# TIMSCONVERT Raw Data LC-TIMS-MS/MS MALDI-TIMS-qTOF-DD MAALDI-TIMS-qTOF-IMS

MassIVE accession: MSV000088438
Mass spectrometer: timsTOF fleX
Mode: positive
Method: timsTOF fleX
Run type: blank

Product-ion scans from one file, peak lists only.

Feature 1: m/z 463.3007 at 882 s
167.0738 / 89, 236.1680 / 140, 259.2218 / 64, 364.8615 / 60, 397.1621 / 134, 463.3045 / 999

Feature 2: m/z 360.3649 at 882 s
119.0865 / 77, 269.3068 / 85, 360.3658 / 999

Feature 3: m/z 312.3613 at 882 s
312.3613 / 278, 312.3641 / 999, 312.3669 / 733, 312.3976 / 31

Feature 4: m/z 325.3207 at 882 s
111.1192 / 174, 115.0413 / 20, 169.1946 / 146, 183.1399 / 102, 269.2601 / 74, 282.3204 / 115, 325.3236 / 999

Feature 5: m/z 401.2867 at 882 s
199.0729 / 36, 199.0774 / 30, 200.0798 / 22, 300.1688 / 50, 332.1685 / 39, 359.1519 / 26, 384.2497 / 41, 399.2781 / 18, 401.2857 / 225, 401.2888 / 609, 401.2920 / 999

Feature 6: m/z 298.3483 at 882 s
101.1169 / 50, 109.1028 / 41, 111.1176 / 40, 239.2378 / 43, 280.2294 / 45, 298.3481 / 924, 298.3509 / 999

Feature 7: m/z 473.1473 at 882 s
114.0282 / 100, 114.0299 / 127, 132.9867 / 141, 135.0025 / 149, 135.0044 / 356, 135.0062 / 339, 143.0341 / 197, 159.0312 / 180, 164.9218 / 54, 184.8913 / 183, 200.9592 / 202, 200.9749 / 134, 204.0625 / 132, 269.9581 / 78, 270.9795 / 129, 270.9821 / 266, 270.9846 / 61, 275.8973 / 119, 284.9125 / 129, 336.9261 / 151, 339.0061 / 154, 405.9303 / 97, 406.0004 / 119, 471.1745 / 73, 473.1420 / 353, 473.1455 / 426, 473.1489 / 380, 473.1523 / 999

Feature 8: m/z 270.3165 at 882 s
186.2238 / 14, 186.2259 / 11, 270.3191 / 999

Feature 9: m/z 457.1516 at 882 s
159.0272 / 97, 174.0200 / 108, 184.9837 / 51, 216.9254 / 90, 218.9223 / 77, 233.0601 / 20, 252.9705 / 88, 252.9780 / 233, 252.9956 / 106, 254.9297 / 101, 254.9474 / 66, 255.9475 / 110, 260.9369 / 165, 304.8577 / 92, 320.9576 / 59, 322.9509 / 158, 387.9136 / 82, 389.9456 / 134, 455.1669 / 191, 457.1515 / 409, 457.1548 / 639, 457.1582 / 999

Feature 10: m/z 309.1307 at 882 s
132.9885 / 61, 144.9208 / 76, 173.0187 / 70, 251.1616 / 44, 267.0166 / 74, 268.0609 / 64, 309.1299 / 190, 309.1327 / 999

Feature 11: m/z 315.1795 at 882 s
161.0965 / 48, 178.0117 / 52, 185.7841 / 13, 189.0160 / 30, 191.0310 / 54, 229.0463 / 102, 229.0918 / 44, 255.0231 / 11, 255.1619 / 56, 315.1773 / 378, 315.1801 / 572, 315.1829 / 999

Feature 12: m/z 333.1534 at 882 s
116.0520 / 75, 132.9904 / 82, 148.9144 / 56, 196.9848 / 31, 213.9380 / 62, 238.9642 / 76, 249.0772 / 87, 333.1485 / 131, 333.1514 / 841, 333.1543 / 999, 333.1571 / 370
